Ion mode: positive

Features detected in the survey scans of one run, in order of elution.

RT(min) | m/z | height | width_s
3.45 | 223.989 | 1.1e1 | 11
3.47 | 236.940 | 1.8e1 | 10
3.49 | 108.959 | 2.0e1 | 15
3.49 | 159.964 | 1.6e1 | 4
3.49 | 117.931 | 1.2e1 | 6
3.50 | 380.837 | 1.8e1 | 35
3.50 | 100.955 | 1.8e1 | 7
3.52 | 386.839 | 1.4e1 | 10
3.52 | 236.937 | 1.3e1 | 8
3.52 | 179.070 | 8.1e0 | 6
3.54 | 297.077 | 2.3e1 | 18
3.55 | 182.958 | 2.4e1 | 13
3.55 | 128.029 | 9.1e0 | 13
3.57 | 144.961 | 1.0e1 | 8
3.59 | 211.433 | 8.1e0 | 6
3.59 | 100.227 | 4.1e0 | 6
3.61 | 126.967 | 1.5e1 | 8
3.61 | 121.957 | 9.1e0 | 8
3.62 | 304.853 | 1.5e1 | 6
3.64 | 114.961 | 2.3e1 | 9
3.64 | 119.960 | 1.9e1 | 37
3.64 | 161.971 | 1.1e1 | 6
3.66 | 100.955 | 1.7e1 | 10
3.66 | 301.848 | 1.2e1 | 8
3.66 | 103.964 | 1.0e1 | 15
3.66 | 118.964 | 1.0e1 | 15
3.66 | 179.989 | 9.1e0 | 6
3.66 | 250.867 | 7.1e0 | 7
3.67 | 187.924 | 2.1e1 | 12
3.67 | 102.508 | 1.6e1 | 43
3.69 | 149.936 | 1.7e1 | 10
3.69 | 383.832 | 1.3e1 | 10
3.69 | 561.650 | 4.1e0 | 5
3.71 | 116.963 | 2.0e1 | 13
3.71 | 267.892 | 1.6e1 | 13
3.71 | 165.982 | 1.3e1 | 6
3.71 | 445.769 | 9.1e0 | 11
3.72 | 124.960 | 1.5e1 | 17
3.72 | 385.841 | 1.4e1 | 11
3.72 | 268.897 | 7.1e0 | 9
